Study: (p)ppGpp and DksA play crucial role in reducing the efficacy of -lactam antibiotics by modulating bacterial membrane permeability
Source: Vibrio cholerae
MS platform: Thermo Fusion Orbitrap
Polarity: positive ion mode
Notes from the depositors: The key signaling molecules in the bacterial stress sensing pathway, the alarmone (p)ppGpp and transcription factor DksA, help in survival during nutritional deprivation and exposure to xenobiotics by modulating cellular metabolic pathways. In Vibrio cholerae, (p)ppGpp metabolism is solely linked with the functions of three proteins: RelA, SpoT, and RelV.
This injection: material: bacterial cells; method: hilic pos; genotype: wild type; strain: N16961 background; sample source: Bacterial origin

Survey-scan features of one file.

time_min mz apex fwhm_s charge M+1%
7.24 520.9196 9.5e4 16 - -
7.27 861.9215 1.0e5 7 - -
7.27 584.9435 9.4e4 13 - -
7.27 542.9275 9.2e4 16 - -
7.27 750.8975 9.2e4 14 - -
7.27 246.9330 9.0e4 16 - -
7.27 646.9125 8.9e4 7 - -
7.27 742.9672 8.8e4 13 - -
7.27 820.9203 8.4e4 13 - -
7.27 794.9236 7.9e4 14 - -
7.27 186.9633 7.7e4 16 - -
7.27 779.9188 7.5e4 13 - -
7.27 598.9900 5.8e4 14 - -
7.27 510.9376 5.8e4 13 - -
7.27 82.9450 5.6e4 20 - -
7.27 469.4482 5.1e4 13 - -
7.27 482.9428 4.9e4 14 - -
7.27 645.4346 4.9e4 13 - -
7.27 352.9155 4.2e4 7 - -
7.29 625.9448 9.6e4 13 - -
7.29 830.9525 9.0e4 11 - -
7.29 789.9508 8.5e4 11 - -
7.29 719.9735 8.3e4 9 - -
7.29 574.9108 8.0e4 7 - -
7.29 731.9550 7.3e4 9 - -
7.29 768.4394 7.1e4 11 - -
7.29 686.4365 6.6e4 13 - -
7.29 712.9206 6.6e4 14 - -
7.29 655.4675 6.3e4 11 - -
7.29 186.9717 6.1e4 16 - -
7.29 719.9284 5.7e4 13 - -
7.29 902.9227 5.4e4 11 - -
7.29 952.9425 4.1e4 7 - -
7.32 105.0055 9.8e4 14 - -
7.32 879.4633 8.2e4 9 - -
7.32 931.9434 7.9e4 11 - -
7.32 492.9428 7.6e4 14 - -
7.32 328.9542 7.6e4 14 - -
7.32 614.4657 7.0e4 9 - -
7.32 778.4721 6.6e4 7 - -
7.32 924.9387 6.6e4 7 - -
7.32 871.9542 6.3e4 7 - -
7.32 351.0825 6.1e4 9 - -
7.32 328.9362 5.5e4 16 - -
7.32 130.9578 5.4e4 18 - -
7.35 568.9797 1.0e5 11 - -
7.35 637.9709 1.0e5 9 - -
7.35 908.4837 9.8e4 9 - -
7.35 486.9766 9.7e4 11 - -
7.35 766.4912 9.3e4 7 - -
7.35 502.9713 9.1e4 14 - -
7.35 269.2572 8.4e4 11 - -
7.35 467.1022 8.4e4 16 - -
7.35 949.4860 8.2e4 9 2 168
7.35 322.9702 8.2e4 12 - -
7.35 920.4649 7.8e4 9 - -
7.35 492.9601 7.3e4 11 - -
7.35 434.9842 6.1e4 13 - -
7.35 982.9791 5.7e4 9 - -
7.35 574.9635 5.6e4 13 - -
7.35 650.9823 5.5e4 13 - -
7.35 185.1148 5.4e4 18 - -
7.35 553.9742 5.4e4 7 - -
7.35 458.9813 4.7e4 9 - -
7.35 203.0811 4.1e4 18 - -
7.38 877.0137 1.0e5 7 - -
7.38 410.9570 1.0e5 13 - -
7.38 478.9790 9.7e4 9 - -
7.38 807.4928 9.4e4 9 - -
7.38 868.9607 8.1e4 13 - -
7.38 819.4731 7.9e4 9 - -
7.38 105.2790 7.5e4 14 - -
7.38 268.7420 7.5e4 11 - -
7.38 754.5105 7.5e4 7 - -
7.38 162.9509 6.6e4 16 - -
7.38 104.9810 6.5e4 16 - -
7.38 941.9763 6.2e4 7 - -
7.38 186.8462 5.9e4 14 - -
7.38 104.9824 5.7e4 16 - -
7.41 104.9791 9.4e4 16 - -
7.41 882.9552 8.0e4 14 - -
7.41 722.9425 6.6e4 13 - -
7.41 598.9689 6.3e4 14 - -
7.41 286.9766 5.3e4 7 - -
7.41 203.0855 4.4e4 19 - -
7.44 129.9569 9.6e4 20 - -
7.44 260.9279 6.7e4 5 - -
7.47 332.8948 8.7e4 5 - -
7.47 340.8821 8.3e4 5 - -
7.47 258.9358 6.1e4 7 - -
7.47 296.9182 5.7e4 5 - -
7.47 226.9305 5.3e4 5 - -
7.47 153.0635 5.3e4 9 - -
7.47 284.8892 4.6e4 9 - -
7.47 438.8591 3.7e4 5 - -
7.47 220.9414 3.6e4 11 - -
7.50 290.8843 9.2e4 7 - -
7.50 308.8504 7.4e4 7 - -
7.50 348.8430 2.9e4 7 - -
7.50 310.8476 2.7e4 7 - -
7.50 348.8688 2.6e4 11 - -
7.50 392.8326 2.4e4 5 - -
7.50 312.8922 2.0e4 7 - -
7.50 80.9539 1.9e4 11 - -
7.50 406.8016 1.0e4 11 - -
7.50 246.8679 8.3e3 9 - -
7.53 242.8786 7.1e4 9 - -
7.53 266.8657 7.0e4 14 - -
7.53 324.8244 4.6e4 14 - -
7.53 131.1180 4.0e4 94 - -
7.53 202.8860 3.3e4 12 - -
7.53 300.8372 2.7e4 12 - -
7.53 260.8447 2.6e4 12 - -
7.53 306.8582 2.6e4 11 - -
7.53 350.8481 2.3e4 11 - -
7.53 180.9784 2.2e4 16 - -
7.53 244.8757 2.0e4 9 - -
7.53 372.8300 1.9e4 9 - -
7.53 364.8169 1.6e4 7 - -
7.53 194.8729 1.6e4 20 - -
7.53 408.8068 1.2e4 9 - -
7.53 318.8033 1.2e4 11 - -
7.53 340.8557 1.2e4 12 - -
7.53 470.8071 1.1e4 11 - -
7.53 406.8273 1.1e4 9 - -
7.53 386.8248 1.1e4 14 - -
7.53 268.8638 9.9e3 14 - -
7.53 328.8662 9.3e3 16 - -
7.53 122.9246 8.4e3 44 - -
7.53 204.8832 7.4e3 7 - -
7.53 574.8054 6.3e3 7 - -
7.56 162.8995 6.3e4 57 - -
7.56 200.8939 5.8e4 27 - -
7.56 111.0554 2.3e4 156 - -
7.56 260.8498 1.8e4 18 - -
7.56 302.8344 1.8e4 9 - -
7.56 326.8217 1.7e4 16 - -
7.56 382.7827 1.5e4 11 - -
7.56 297.0582 1.5e4 178 - -
7.56 262.8418 1.3e4 14 - -
7.56 302.8424 1.1e4 25 - -
7.56 384.7803 1.0e4 14 - -
7.56 284.8378 9.5e3 43 - -
7.56 548.7815 7.5e3 11 - -
7.56 528.7657 7.0e3 7 - -
7.56 506.7839 6.9e3 7 - -
7.59 215.2230 8.7e4 226 - -
7.59 316.8112 2.6e4 18 - -
7.59 318.8084 1.9e4 16 - -
7.59 360.9782 1.3e4 190 - -
7.59 171.0216 1.2e4 7 - -
7.59 398.7567 1.1e4 21 - -
7.59 380.7908 9.5e3 14 - -
7.59 358.8216 8.8e3 9 - -
7.59 186.1601 8.0e3 25 - -
7.59 446.7626 7.5e3 7 - -
7.59 570.7635 6.7e3 9 - -
7.59 145.0972 6.2e3 14 - -
7.62 98.9189 1.9e4 128 - -
7.62 336.7745 1.5e4 20 - -
7.62 356.8296 1.1e4 25 - -
7.62 196.8700 1.1e4 16 - -
7.62 220.8965 9.2e3 11 - -
7.62 298.8710 8.8e3 30 - -
7.62 486.7811 8.4e3 14 - -
7.62 247.1653 8.0e3 39 - -
7.62 424.7806 7.7e3 20 - -
7.62 544.7398 7.2e3 11 - -
7.65 96.9219 5.1e4 179 - -
7.65 258.8525 4.1e4 23 - -
7.65 127.1231 4.0e4 51 - -
7.65 271.1307 2.2e4 130 - -
7.65 332.7851 2.1e4 30 - -
7.65 300.8631 1.9e4 25 - -
7.65 278.8158 1.6e4 30 - -
7.65 334.7773 1.5e4 18 - -
7.65 238.8626 1.4e4 23 - -
7.65 318.8163 1.1e4 41 - -
7.65 227.2230 1.1e4 94 - -
7.65 376.7750 9.5e3 11 - -
7.65 364.8427 9.4e3 16 - -
7.65 173.0921 7.0e3 27 - -
7.65 195.1209 6.8e3 34 - -
7.65 502.7551 6.4e3 28 - -
7.68 180.9040 5.1e4 35 - -
7.68 276.8187 2.8e4 25 - -
7.68 340.7983 2.8e4 28 - -
7.68 204.2264 2.0e4 567 - -
7.68 334.7825 1.9e4 27 - -
7.68 322.8322 1.3e4 23 - -
7.68 79.9899 1.1e4 64 - -
7.68 366.8219 9.6e3 20 - -
7.68 270.8026 9.5e3 39 - -
7.71 282.8397 3.4e4 41 - -
7.71 274.8265 3.4e4 44 - -
7.71 156.0768 2.6e4 101 - -
7.71 218.8600 2.6e4 37 - -
7.71 352.7484 1.8e4 34 - -
7.71 234.8913 1.6e4 39 - -
7.71 342.7958 1.3e4 25 - -
7.71 202.8919 1.0e4 23 - -
7.71 212.8440 1.0e4 37 - -
7.71 268.8055 9.7e3 36 - -
7.71 256.8339 8.3e3 48 - -
7.71 564.7556 7.6e3 28 - -
7.71 134.0812 7.4e3 44 - -
7.71 434.7337 7.1e3 9 - -
7.71 460.7573 7.0e3 14 - -
7.71 200.1839 6.7e3 67 - -
7.71 278.8810 6.2e3 23 - -
7.74 216.8679 3.3e4 165 - -
7.74 158.9220 3.0e4 64 - -
7.74 276.8238 1.5e4 43 - -
7.74 399.1447 1.1e4 27 - -
7.74 414.7307 9.2e3 28 - -
7.74 344.8401 7.9e3 23 - -
7.74 418.7727 7.6e3 44 - -
7.74 400.7542 7.3e3 23 - -
7.74 388.7253 6.0e3 27 - -
7.77 394.2895 1.9e4 82 - -
7.77 254.8365 1.9e4 43 - -
7.77 152.8883 1.6e4 220 - -
7.77 216.2264 1.2e4 183 - -
7.77 402.7986 9.2e3 16 - -
7.77 426.6810 9.1e3 46 - -
7.77 320.2878 8.4e3 320 - -
7.77 123.0792 7.5e3 16 - -
7.77 374.7956 7.2e3 44 - -
7.77 344.7353 7.1e3 34 - -
7.77 576.6875 6.8e3 20 - -
7.77 382.7959 6.6e3 32 - -
7.77 252.8627 6.2e3 39 - -
7.77 112.1122 6.0e3 16 - -
7.80 292.7926 2.8e4 53 - -
7.80 138.0663 1.8e4 131 - -
7.80 356.7722 1.7e4 57 - -
7.80 210.8469 1.5e4 48 - -
7.80 148.6567 9.9e3 46 - -
7.80 289.1412 8.8e3 135 - -
7.80 141.1387 8.3e3 14 - -
7.80 512.7080 8.2e3 16 - -
7.80 220.8574 8.1e3 32 - -
7.80 372.8036 6.9e3 39 - -
7.80 137.0459 6.6e3 51 - -
7.83 294.7899 2.1e4 55 - -
7.83 350.7512 1.6e4 37 - -
7.83 148.0605 1.4e4 87 - -
7.83 476.7313 7.4e3 18 - -
7.83 314.7924 7.3e3 23 - -
7.83 318.8346 6.7e3 39 - -
7.83 254.8546 6.6e3 18 - -
7.83 446.1201 6.2e3 20 - -
7.83 118.0652 6.1e3 53 - -
7.86 298.8136 2.0e4 55 - -
7.86 348.0704 2.0e4 92 - -
7.86 316.8370 1.5e4 46 - -
7.86 312.7952 1.1e4 34 - -
7.86 269.2112 7.5e3 73 - -
7.86 552.6613 7.0e3 32 - -
7.86 538.7318 6.5e3 20 - -
7.86 540.7293 6.3e3 21 - -
7.89 350.7566 1.1e4 53 - -
7.89 198.8760 1.1e4 82 - -
7.89 392.7489 8.5e3 48 - -
7.92 328.7691 1.3e4 50 - -
7.92 108.0557 9.4e3 103 - -
7.92 86.0966 8.6e3 286 - -
7.92 230.8101 7.4e3 48 - -
7.92 334.3034 6.6e3 368 - -
7.92 452.7048 6.4e3 30 - -
7.92 171.1016 6.2e3 12 - -
7.95 152.0918 1.9e4 11 - -
7.95 284.7795 1.6e4 53 - -
7.95 358.7698 9.5e3 48 - -
7.95 394.7464 8.7e3 50 - -
7.95 452.3219 8.3e3 508 - -
7.95 354.7459 8.1e3 37 - -
7.95 362.7067 7.0e3 14 - -
7.95 430.7048 6.7e3 30 - -
7.95 138.0550 6.1e3 21 - -
7.95 554.7057 6.0e3 53 - -
7.98 366.7250 1.6e4 50 - -
7.98 276.2534 1.0e4 213 - -
7.98 390.7695 9.2e3 50 - -
7.98 315.2531 8.4e3 304 - -
7.98 185.1536 7.1e3 64 - -
7.98 434.7466 6.9e3 41 - -
7.98 392.7670 6.2e3 37 - -
8.01 83.0605 2.8e4 352 - -
8.01 228.8179 2.0e4 393 - -
8.01 368.7224 1.8e4 62 - -
8.01 292.7979 1.2e4 385 - -
8.01 370.7199 9.4e3 89 - -
8.04 304.7427 1.5e4 263 - -
8.04 332.8110 1.2e4 179 - -
8.04 378.6751 8.9e3 181 - -
8.04 312.7615 8.2e3 433 - -
8.04 144.1383 8.0e3 64 - -
8.04 218.8660 7.1e3 66 - -
8.06 132.1020 1.6e4 749 - -
8.06 360.7093 9.7e3 201 - -
8.06 402.7018 7.0e3 34 - -
8.06 494.7025 6.7e3 36 - -
8.09 72.0809 1.0e5 160 - -
8.09 330.7664 1.1e4 57 - -
8.09 442.6550 8.5e3 99 - -
8.09 466.6816 7.4e3 39 - -
8.09 288.7740 6.9e3 41 - -
8.09 107.0856 6.5e3 76 - -
8.12 196.8779 6.1e4 108 - -
8.12 308.7665 3.0e4 371 - -
8.12 348.7591 1.6e4 51 - -
8.12 133.1336 1.6e4 43 - -
8.12 250.8653 1.6e4 416 - -
8.12 286.7767 1.5e4 85 - -
8.12 346.7405 1.3e4 147 - -
8.12 195.1229 1.1e4 48 - -
8.12 236.8315 1.0e4 137 - -
8.12 308.7845 8.6e3 176 - -
8.12 484.2543 8.2e3 105 - -
8.12 468.6789 7.8e3 50 - -
8.12 228.8130 7.3e3 44 - -
8.12 528.6820 7.0e3 46 - -
8.12 191.1278 6.9e3 55 - -
8.12 542.6115 6.6e3 16 - -
8.15 270.8105 2.1e4 103 - -
8.15 364.7330 1.2e4 218 - -
8.15 306.7872 1.2e4 87 - -
8.15 116.0529 9.8e3 286 - -
8.15 176.8941 8.5e3 188 - -
8.15 138.9195 7.3e3 64 - -
8.15 520.6297 6.5e3 12 - -
8.15 444.6524 6.2e3 39 - -
8.18 334.7903 1.1e4 215 - -
8.18 428.0369 7.8e3 98 - -
8.18 179.0638 6.1e3 28 - -
8.21 344.7431 1.5e4 146 - -
8.21 101.0962 7.9e3 53 - -
8.24 290.8004 2.6e4 334 - -
8.24 292.2201 9.3e3 386 - -
8.24 530.6793 7.6e3 71 - -
8.24 492.7053 6.5e3 48 - -
8.24 568.6353 6.1e3 23 - -
8.27 408.7411 8.1e3 34 - -
8.27 454.6053 7.7e3 27 - -
8.30 460.6265 6.7e3 9 - -
8.30 207.1591 6.5e3 73 - -
8.30 596.7035 6.4e3 30 - -
8.30 142.0863 6.1e3 66 - -
8.30 180.8716 6.1e3 30 - -
8.33 234.8339 2.9e4 270 - -
8.33 404.6991 8.3e3 39 - -
8.33 111.0805 7.4e3 32 - -
8.33 188.1281 7.2e3 121 - -
8.33 137.0652 7.1e3 80 - -
8.33 106.0652 7.0e3 30 - -
8.33 266.8392 6.1e3 11 - -
8.33 230.8157 6.1e3 53 - -
8.33 112.1122 6.1e3 25 - -
8.36 89.1075 7.2e4 145 - -
8.36 174.8960 5.1e4 206 - -
8.36 145.1336 1.3e4 28 - -
8.36 306.7400 9.4e3 183 - -
8.36 272.8080 9.0e3 144 - -
8.36 358.7121 7.7e3 53 - -
8.36 282.2792 7.2e3 527 - -
8.36 355.0115 6.2e3 43 - -
8.39 133.0972 1.8e4 18 - -
8.39 420.6730 8.1e3 258 - -
8.39 124.0587 7.3e3 41 - -
8.39 128.1071 7.0e3 41 - -
8.39 336.7879 6.1e3 37 - -
8.39 314.8449 6.1e3 27 - -
8.42 195.1228 1.1e4 25 - -
8.42 221.1384 8.9e3 647 - -
8.42 388.3423 7.5e3 98 - -
8.42 300.8117 7.1e3 82 - -
8.42 73.0762 6.1e3 18 - -
8.45 115.0503 1.1e4 144 - -
8.45 331.0450 6.0e3 89 - -
8.48 212.8518 6.0e4 259 - -
8.48 358.9800 2.4e4 222 - -
8.48 214.8499 1.5e4 176 - -
8.48 191.0767 7.0e3 7 - -
8.48 426.6944 6.8e3 12 - -
8.51 84.0809 9.5e4 18 1 7
8.51 128.0707 3.4e4 14 - -
8.51 99.0918 3.3e4 14 - -
8.51 280.9833 3.3e4 12 - -
8.51 296.9572 3.1e4 12 - -
8.51 115.0867 1.9e4 112 - -
8.51 354.9158 1.8e4 11 - -
8.51 207.0506 1.7e4 12 - -
8.51 298.9545 1.7e4 9 - -
8.51 356.9132 1.6e4 11 - -
8.51 129.1023 1.5e4 30 - -
8.51 282.9806 1.4e4 11 - -
8.51 265.0092 1.3e4 9 - -
8.51 223.0246 1.2e4 11 - -
8.51 338.9419 1.1e4 11 - -
